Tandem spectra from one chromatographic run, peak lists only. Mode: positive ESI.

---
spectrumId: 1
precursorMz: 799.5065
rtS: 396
MZ: [799.5071, 743.4459, 693.2289, 692.2244, 665.4077, 664.4112, 663.4072, 495.2466, 490.2971, 489.3004, 488.2966, 409.2441, 408.2433, 407.2399, 360.2140, 279.1562, 266.1487, 219.1215, 209.0766, 151.0720, 123.0391, 91.0377]
ab: [100, 1, 1, 1, 1, 4, 13, 1, 1, 9, 34, 1, 8, 43, 2, 7, 2, 3, 1, 3, 1, 1]

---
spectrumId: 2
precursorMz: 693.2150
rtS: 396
MZ: [693.2157, 691.1996, 690.2020, 625.1525]
ab: [100, 6, 1, 1]

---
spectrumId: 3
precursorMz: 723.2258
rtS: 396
MZ: [723.2256, 721.2165, 720.2148, 708.2020, 707.1985, 693.1857, 663.2061, 654.1855, 653.1835, 386.1968, 386.1103, 385.1086, 384.1115, 376.1378, 367.0971, 348.1430, 341.1067, 339.1030, 330.1306, 323.1003, 302.1384, 284.1299]
ab: [100, 3, 1, 2, 2, 2, 1, 1, 2, 1, 2, 8, 2, 2, 2, 1, 1, 1, 1, 1, 1, 1]

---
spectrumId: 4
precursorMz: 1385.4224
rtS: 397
MZ: [695.2210, 694.2184, 693.2153, 692.2175, 691.1990]
ab: [10, 40, 100, 23, 4]

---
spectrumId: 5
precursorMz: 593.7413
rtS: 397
MZ: [593.7437, 591.4122, 591.3054, 496.2485, 495.2494, 477.2263, 437.2430, 436.2311, 435.2282, 403.1994, 390.2248, 329.1547, 323.1507, 237.1489, 237.1078, 209.0748, 206.1190, 193.0828, 192.1382, 181.0812, 158.0797, 123.0401]
ab: [10, 6, 4, 25, 79, 5, 7, 16, 100, 4, 13, 6, 4, 4, 5, 4, 6, 4, 8, 4, 7, 6]

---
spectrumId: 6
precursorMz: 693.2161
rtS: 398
MZ: [693.2162, 691.2006, 690.2038]
ab: [100, 6, 1]

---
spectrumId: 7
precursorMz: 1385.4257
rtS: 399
MZ: [695.2216, 694.2191, 693.2160, 692.2178, 691.2004]
ab: [10, 39, 100, 24, 4]

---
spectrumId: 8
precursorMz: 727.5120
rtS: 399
MZ: [725.2134, 724.2321, 707.1950, 676.4037, 675.3889, 674.3883, 600.3107, 430.1868, 386.1974, 386.1104, 385.1081, 384.1131, 376.1392, 374.1250, 367.1002, 358.1993, 357.1173, 348.1449, 330.1345, 302.1384, 284.1282, 279.1574]
ab: [68, 78, 14, 42, 28, 100, 14, 15, 30, 27, 96, 15, 34, 22, 23, 15, 13, 22, 32, 15, 25, 31]

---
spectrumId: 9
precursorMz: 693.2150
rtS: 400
MZ: [693.2156, 691.1990, 690.2015]
ab: [100, 7, 1]

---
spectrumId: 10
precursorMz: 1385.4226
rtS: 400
MZ: [695.2209, 694.2183, 693.2147, 692.2166, 691.1990]
ab: [10, 40, 100, 24, 4]

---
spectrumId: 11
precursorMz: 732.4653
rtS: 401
MZ: [732.4661, 730.4520, 722.2170, 713.1823, 707.1972, 677.4042, 676.4021, 675.3913, 674.3883, 602.3288, 504.2713, 369.1846, 279.1582, 255.1171, 251.1239, 237.1079, 209.0785, 197.0784, 195.1002, 181.0818, 137.0553, 123.0400]
ab: [100, 41, 2, 2, 1, 2, 5, 1, 2, 1, 2, 1, 1, 1, 1, 1, 1, 1, 1, 1, 2, 2]

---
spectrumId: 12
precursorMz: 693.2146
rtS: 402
MZ: [693.2147, 691.1985, 690.2012]
ab: [100, 6, 1]

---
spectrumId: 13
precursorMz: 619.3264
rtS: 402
MZ: [619.3264, 601.3170, 353.1378, 344.1191, 343.1149, 342.1049, 341.1015, 326.0777, 314.1094, 313.1061]
ab: [19, 3, 4, 2, 12, 21, 100, 4, 3, 17]

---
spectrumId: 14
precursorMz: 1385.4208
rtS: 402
MZ: [695.2202, 694.2175, 693.2144, 692.2172, 691.1992]
ab: [10, 40, 100, 24, 3]

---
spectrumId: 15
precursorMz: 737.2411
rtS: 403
MZ: [737.2407, 735.4630, 734.4743, 723.2176, 722.2211, 721.2111, 708.1965, 707.1921, 706.1848, 474.3754, 388.1414, 362.1562, 360.1432, 344.1459, 314.1366, 209.0778, 195.0996, 193.0820, 181.0832, 123.0401]
ab: [100, 3, 1, 1, 4, 1, 1, 2, 1, 1, 1, 1, 1, 1, 1, 1, 1, 1, 1, 1]

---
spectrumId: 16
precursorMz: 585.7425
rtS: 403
MZ: [585.7487, 480.2586, 479.2524, 420.2358, 419.2312, 341.1560, 329.1616, 325.1629, 311.1457, 281.1353, 267.1176, 237.1104, 209.0784, 197.0769, 195.0979, 193.0827, 181.0821, 179.1035, 142.0839, 137.0570, 123.0799, 123.0400]
ab: [14, 29, 61, 33, 100, 16, 11, 11, 10, 13, 14, 9, 16, 12, 12, 11, 13, 10, 16, 14, 10, 24]

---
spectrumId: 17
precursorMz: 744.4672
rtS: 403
MZ: [744.4672, 691.4237, 690.4188, 689.4085, 688.4031, 634.3578, 632.3464, 616.3490, 614.3254, 390.1531, 362.1570, 344.1487, 316.1521, 298.1425, 123.0395]
ab: [100, 1, 3, 2, 6, 1, 1, 1, 1, 1, 1, 1, 1, 1, 1]

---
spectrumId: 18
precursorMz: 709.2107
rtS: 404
MZ: [709.2100, 707.2301, 706.2313, 692.2035, 691.2014, 690.2028, 665.2184, 663.2075, 648.2110, 647.2086, 641.1720, 640.1744, 639.1671, 638.1684, 371.1189, 370.1180, 369.1142, 368.1164, 367.0977, 341.1003, 339.1040, 323.0916]
ab: [100, 25, 6, 6, 14, 4, 3, 3, 2, 4, 2, 8, 23, 5, 2, 13, 64, 15, 4, 6, 2, 2]

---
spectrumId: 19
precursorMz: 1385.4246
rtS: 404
MZ: [695.2224, 694.2180, 693.2152, 692.2180, 691.2020]
ab: [11, 39, 100, 24, 2]

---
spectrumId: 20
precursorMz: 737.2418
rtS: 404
MZ: [737.2415, 735.4692, 723.2156, 722.2162, 721.2211, 708.2009, 707.1973, 706.2017, 474.3741, 416.2067, 383.1347, 344.1488, 298.1448, 267.1192, 123.0409, 122.0933]
ab: [100, 4, 1, 3, 1, 1, 2, 1, 1, 1, 1, 1, 1, 1, 1, 1]

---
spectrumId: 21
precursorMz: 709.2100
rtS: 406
MZ: [709.2107, 707.2306, 706.2274, 692.2051, 691.2007, 690.1976, 665.2175, 663.2072, 647.2070, 641.1714, 640.1681, 639.1675, 638.1666, 624.1484, 371.1169, 370.1176, 369.1139, 368.1165, 367.0984, 341.1583, 341.1008, 137.0567]
ab: [100, 42, 10, 6, 11, 2, 2, 3, 4, 5, 20, 50, 9, 2, 3, 11, 63, 14, 3, 2, 6, 2]

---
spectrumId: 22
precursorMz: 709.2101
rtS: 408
MZ: [709.2101, 707.2297, 706.2303, 692.2010, 691.2001, 690.2006, 677.1968, 663.2096, 648.2104, 647.2094, 641.1753, 640.1714, 639.1678, 638.1708, 624.1420, 370.1166, 369.1135, 368.1160, 367.0996, 341.0983, 323.0909, 123.0407]
ab: [100, 51, 10, 8, 13, 2, 3, 2, 3, 4, 6, 22, 62, 12, 2, 15, 65, 16, 3, 3, 2, 4]

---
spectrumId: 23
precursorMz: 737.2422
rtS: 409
MZ: [737.2416, 723.2286, 722.2183, 721.2229, 708.1988, 707.1979, 706.1995, 474.3791, 383.1318, 338.3400, 209.0816, 181.0828]
ab: [100, 1, 2, 1, 1, 3, 1, 1, 1, 1, 1, 1]

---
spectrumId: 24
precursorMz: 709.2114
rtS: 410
MZ: [709.2109, 707.2318, 706.2320, 692.2125, 691.1998, 690.1975, 677.1867, 663.2048, 647.2047, 641.1711, 640.1703, 639.1667, 638.1718, 370.1176, 369.1144, 368.1167, 367.0956, 341.1031, 323.0937, 195.0992, 181.0807, 123.0420]
ab: [100, 65, 11, 7, 13, 5, 3, 4, 4, 7, 19, 53, 10, 14, 66, 15, 5, 5, 3, 3, 3, 4]

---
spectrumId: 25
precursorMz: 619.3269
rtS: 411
MZ: [619.3279, 601.3189, 353.1367, 343.1146, 342.1049, 341.1017, 326.0786, 314.1098, 313.1062]
ab: [17, 3, 4, 10, 21, 100, 4, 3, 18]

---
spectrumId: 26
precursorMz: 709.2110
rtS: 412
MZ: [709.2116, 707.5032, 707.2313, 706.2309, 692.2014, 691.2006, 690.2053, 677.1791, 665.2178, 663.1996, 647.2076, 641.1713, 640.1699, 639.1683, 638.1710, 370.1176, 369.1135, 368.1173, 367.0986, 341.1025, 323.0874, 123.0411]
ab: [100, 3, 80, 16, 8, 12, 3, 4, 3, 3, 6, 5, 21, 47, 11, 14, 69, 14, 4, 4, 3, 4]

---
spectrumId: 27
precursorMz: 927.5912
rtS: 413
MZ: [927.5920, 925.5850, 664.4072, 663.4073, 618.3860, 617.3848, 616.3828, 488.3001, 409.2453, 408.2430, 407.2389, 363.0819, 360.2164, 347.2077, 279.1565, 266.1471, 237.1088, 219.1220, 209.0776, 151.0706, 123.0400, 91.0386]
ab: [100, 1, 1, 4, 1, 6, 17, 1, 1, 4, 18, 1, 2, 2, 4, 3, 1, 5, 1, 3, 1, 2]

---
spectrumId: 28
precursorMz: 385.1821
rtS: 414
MZ: [383.1287, 367.0986, 357.1126, 341.1082, 339.1032, 323.0966, 308.0679, 295.0985, 283.0403, 282.0432, 281.0612, 268.0503, 267.0439, 255.1198, 237.1099, 195.0991, 183.0621, 181.0820, 179.0656, 138.0632, 123.0407, 121.0596]
ab: [37, 70, 49, 37, 50, 65, 62, 23, 27, 22, 28, 19, 48, 100, 20, 29, 26, 35, 18, 20, 56, 21]

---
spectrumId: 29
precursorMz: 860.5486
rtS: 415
MZ: [860.5480, 858.5327, 805.4880, 804.4863]
ab: [100, 9, 1, 2]

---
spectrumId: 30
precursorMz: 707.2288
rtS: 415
MZ: [707.2289, 705.2130, 704.2128, 693.2086, 692.2026, 691.1995, 677.1818, 651.1628, 641.1716, 640.1691, 639.1655, 638.1682, 637.1506, 624.1437, 370.1164, 369.1130, 368.1161, 367.0942]
ab: [100, 16, 3, 1, 4, 3, 2, 1, 4, 18, 48, 12, 2, 1, 2, 11, 3, 1]

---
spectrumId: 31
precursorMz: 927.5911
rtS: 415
MZ: [927.5911, 860.5457, 706.4440, 664.4083, 663.4111, 617.3814, 616.3843, 501.2336, 441.2064, 408.2422, 407.2383, 360.2137, 297.1285, 279.1563, 266.1501, 255.1183, 237.1068, 219.1195, 195.0966, 179.0652, 137.0563, 123.0407]
ab: [100, 2, 4, 5, 13, 3, 7, 3, 2, 5, 18, 4, 2, 10, 9, 3, 2, 2, 4, 3, 3, 5]

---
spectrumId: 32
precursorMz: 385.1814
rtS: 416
MZ: [383.1288, 368.1057, 367.0965, 357.1146, 353.0815, 341.1041, 339.1030, 327.0644, 323.0983, 308.0677, 285.0385, 283.0387, 281.0493, 267.0450, 255.1183, 183.0614, 181.0843, 179.0655, 137.0562, 123.0795, 123.0405, 121.0624]
ab: [100, 29, 31, 32, 19, 18, 35, 24, 48, 36, 15, 16, 13, 47, 58, 38, 26, 14, 25, 20, 32, 21]

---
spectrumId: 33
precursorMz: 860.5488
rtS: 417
MZ: [860.5490, 858.5321, 805.4879, 804.4847, 802.4717]
ab: [100, 16, 1, 3, 1]

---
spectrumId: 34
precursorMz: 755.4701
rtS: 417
MZ: [755.4706, 753.4539, 699.4088, 431.2030, 377.1568, 375.1383, 357.1353, 349.1580, 347.0755, 333.1313, 331.1591, 319.0810, 301.0723, 267.1199, 257.0814, 237.1070, 223.0932, 211.0921, 209.0763, 193.0829, 181.0819, 123.0394]
ab: [100, 12, 4, 3, 6, 3, 4, 4, 4, 3, 4, 9, 4, 4, 3, 7, 3, 4, 4, 5, 7, 9]

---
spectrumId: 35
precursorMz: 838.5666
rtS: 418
MZ: [532.2882, 515.2825, 514.2806, 504.2227, 486.2816, 459.2211, 458.2177, 448.1575, 440.2055, 430.2195, 430.1494, 420.1653, 412.2096, 403.1558, 402.1543, 385.1486, 384.2148, 384.1438, 374.1589, 356.1493, 339.1394, 338.1408]
ab: [19, 17, 43, 25, 20, 17, 62, 35, 18, 16, 24, 32, 21, 21, 100, 25, 15, 59, 23, 36, 15, 34]

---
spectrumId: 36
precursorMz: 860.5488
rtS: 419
MZ: [860.5491, 858.5338, 805.4863, 804.4830, 802.4688]
ab: [100, 70, 2, 3, 2]

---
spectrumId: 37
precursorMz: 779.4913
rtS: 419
MZ: [779.4916, 777.4763, 725.4349, 724.4316, 723.4302, 722.4169, 721.4173]
ab: [100, 30, 1, 2, 4, 1, 2]

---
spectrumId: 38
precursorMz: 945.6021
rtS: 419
MZ: [945.6022, 943.6368, 943.5084, 942.6203, 941.6311, 773.4873, 602.4809, 557.2858, 501.2427, 415.1955, 407.2411, 383.1263, 357.1350, 269.1367, 266.1469, 255.1190, 253.1084, 209.0745, 195.0978, 181.0843, 137.0578, 123.0414]
ab: [100, 2, 1, 3, 1, 1, 1, 1, 1, 1, 2, 1, 1, 1, 1, 1, 1, 1, 1, 1, 1, 2]

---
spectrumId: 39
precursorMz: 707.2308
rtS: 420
MZ: [707.2308, 705.2150, 704.2178, 693.2098, 692.2057, 691.2061, 690.1937, 678.1887, 677.1871, 676.1842, 675.1675]
ab: [100, 23, 4, 1, 2, 1, 1, 1, 2, 1, 1]

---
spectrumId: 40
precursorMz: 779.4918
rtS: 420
MZ: [779.4908, 777.4771, 723.4290, 722.4139, 721.4145]
ab: [78, 100, 4, 2, 5]

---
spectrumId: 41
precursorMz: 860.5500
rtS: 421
MZ: [860.5504, 858.5344, 805.4932, 804.4939, 471.2268, 441.2045, 425.2086, 384.1398, 383.2003, 383.1407, 357.1379, 329.1557, 279.1555, 265.1365, 255.1191, 237.1098, 223.0941, 197.0762, 193.0795, 179.1069, 137.0576, 123.0416]
ab: [100, 11, 2, 3, 1, 1, 1, 1, 1, 1, 1, 1, 1, 1, 1, 1, 2, 1, 1, 1, 2, 1]

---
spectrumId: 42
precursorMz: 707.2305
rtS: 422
MZ: [707.2303, 705.2146, 704.2181, 693.2086, 692.2059, 691.2043, 678.1923, 677.1849, 676.1841, 675.1675]
ab: [100, 22, 4, 1, 2, 1, 1, 2, 1, 1]

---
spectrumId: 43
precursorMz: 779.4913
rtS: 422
MZ: [779.4913, 777.4776, 725.4332, 724.4329, 723.4283, 721.4182, 649.3537, 163.0725, 137.0547, 123.0399]
ab: [100, 21, 1, 2, 5, 1, 1, 1, 1, 1]

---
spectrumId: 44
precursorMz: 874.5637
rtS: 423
MZ: [874.5645, 872.5500, 818.4977, 816.4893]
ab: [100, 86, 2, 3]

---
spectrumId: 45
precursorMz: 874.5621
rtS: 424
MZ: [874.5626, 872.5486, 818.4989, 816.4875]
ab: [100, 91, 3, 3]

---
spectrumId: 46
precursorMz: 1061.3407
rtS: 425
MZ: [708.2239, 707.2212, 706.2180, 705.2136, 704.2172]
ab: [4, 15, 51, 100, 23]

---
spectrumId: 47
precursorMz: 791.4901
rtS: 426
MZ: [791.4909, 736.4311, 735.4282, 661.3561]
ab: [100, 2, 4, 1]

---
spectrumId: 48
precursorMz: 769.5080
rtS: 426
MZ: [767.4681, 463.2323, 446.2248, 445.2214, 435.1657, 407.1687, 390.1603, 389.1582, 380.1038, 379.1019, 371.1489, 361.1640, 361.0894, 351.1067, 343.1512, 334.1002, 333.0947, 315.0843, 305.0999, 289.1064, 287.0906, 269.0804]
ab: [14, 17, 15, 67, 25, 15, 17, 85, 14, 65, 31, 17, 26, 69, 20, 19, 100, 60, 19, 16, 33, 25]

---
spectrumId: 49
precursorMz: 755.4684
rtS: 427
MZ: [755.4702, 753.4475, 700.4062, 699.4042, 399.2003, 397.1769, 383.1302, 367.2106, 311.1487, 295.1509, 267.1206, 255.1213, 237.1105, 223.0928, 209.0758, 195.0967, 193.0820, 181.0794, 163.0709, 138.0623, 137.0579, 123.0410]
ab: [100, 6, 4, 4, 2, 2, 2, 2, 2, 3, 2, 2, 2, 3, 5, 3, 2, 2, 2, 2, 4, 4]

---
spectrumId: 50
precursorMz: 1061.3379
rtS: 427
MZ: [708.2243, 707.2192, 706.2170, 705.2141, 704.2162]
ab: [2, 14, 49, 100, 23]

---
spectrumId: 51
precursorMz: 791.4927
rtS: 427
MZ: [791.4924, 737.4345, 736.4340, 735.4287, 661.3563]
ab: [100, 1, 2, 5, 1]

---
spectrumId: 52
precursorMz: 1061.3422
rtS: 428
MZ: [792.4918, 791.4945, 708.2257, 707.2224, 706.2196, 705.2158, 704.2177]
ab: [3, 10, 3, 15, 52, 100, 23]

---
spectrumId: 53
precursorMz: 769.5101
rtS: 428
MZ: [767.4718, 729.2183, 520.3004, 519.2960, 491.3006, 446.2273, 445.2239, 418.2321, 417.2286, 389.2335, 389.1597, 371.1494, 361.1640, 344.1577, 343.1524, 333.0984, 315.1584, 315.0849, 287.0907, 270.0826, 269.0802, 241.0842]
ab: [10, 12, 11, 30, 34, 10, 40, 16, 64, 14, 15, 31, 16, 16, 47, 12, 22, 18, 19, 16, 100, 30]

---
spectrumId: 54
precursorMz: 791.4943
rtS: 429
MZ: [791.4939, 736.4319, 735.4304, 661.3583]
ab: [100, 2, 5, 1]

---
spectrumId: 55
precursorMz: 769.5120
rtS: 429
MZ: [767.4752, 766.5181, 729.2104, 520.3016, 519.2952, 491.3036, 446.2259, 445.2219, 418.2312, 417.2291, 389.2315, 389.1583, 371.1480, 361.1642, 344.1580, 343.1534, 315.1591, 315.0858, 287.0902, 270.0834, 269.0808, 241.0859]
ab: [14, 11, 9, 10, 21, 23, 10, 35, 15, 63, 15, 12, 23, 16, 12, 56, 22, 11, 13, 17, 100, 30]

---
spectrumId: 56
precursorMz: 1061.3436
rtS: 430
MZ: [1057.6946, 792.5023, 791.4917, 708.2286, 707.2239, 706.2203, 705.2179, 704.2173]
ab: [3, 3, 6, 4, 15, 45, 100, 26]

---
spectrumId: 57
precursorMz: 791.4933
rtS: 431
MZ: [791.4933, 736.4365, 735.4279, 679.3585, 661.3530, 415.1926, 406.1203, 405.1121, 397.1863, 357.1336, 329.1582, 325.1632, 295.1508, 291.1571, 269.1289, 255.1235, 237.1077, 209.0782, 195.0981, 193.0836, 181.0828, 123.0395]
ab: [100, 3, 7, 1, 1, 1, 1, 2, 1, 1, 1, 1, 1, 1, 1, 2, 1, 2, 1, 1, 1, 2]

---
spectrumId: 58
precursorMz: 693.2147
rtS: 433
MZ: [693.2155, 691.3548, 691.2000, 690.1991, 663.2061, 625.1575, 381.1914, 357.1477, 345.1577, 329.1553, 313.1610, 295.1503, 237.1084, 209.0799, 197.0783, 195.0977, 193.0792, 183.0617, 181.0815, 179.0666, 137.0564, 123.0411]
ab: [100, 1, 31, 5, 2, 1, 1, 1, 1, 2, 1, 1, 1, 1, 2, 1, 1, 1, 2, 1, 2, 2]

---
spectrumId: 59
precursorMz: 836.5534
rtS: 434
MZ: [836.5538, 763.4849, 762.4839, 735.4890, 734.4844, 689.4108, 688.4060, 660.4103, 633.4218, 633.3430, 632.4150, 632.3444, 614.3367, 586.3383, 558.3442, 530.2782, 512.2632, 484.2701, 456.2024, 438.1933, 237.1082, 123.0411]
ab: [100, 3, 5, 5, 12, 13, 31, 5, 3, 2, 4, 5, 2, 5, 4, 4, 3, 4, 2, 2, 2, 3]

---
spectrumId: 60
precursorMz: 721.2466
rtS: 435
MZ: [721.2469, 719.2263, 707.2193, 706.2218, 705.2182, 704.2217, 692.2039, 691.2020, 680.2362, 679.2391, 678.2299, 677.2115, 661.2237, 654.1873, 653.1838, 652.1879, 384.1315, 383.1303, 382.1335, 209.0768, 137.0556, 123.0383]
ab: [100, 1, 2, 6, 4, 1, 2, 4, 2, 4, 1, 1, 1, 3, 6, 2, 3, 17, 5, 1, 1, 1]

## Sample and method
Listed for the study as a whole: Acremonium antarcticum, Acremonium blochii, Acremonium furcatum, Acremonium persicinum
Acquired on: impact HD
Preparation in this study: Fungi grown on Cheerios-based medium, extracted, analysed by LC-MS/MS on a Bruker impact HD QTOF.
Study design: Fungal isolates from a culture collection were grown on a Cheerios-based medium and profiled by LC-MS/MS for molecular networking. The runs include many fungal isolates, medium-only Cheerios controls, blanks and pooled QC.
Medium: Cheerios-based medium
Method: LC-MS/MS, Bruker impact HD
Data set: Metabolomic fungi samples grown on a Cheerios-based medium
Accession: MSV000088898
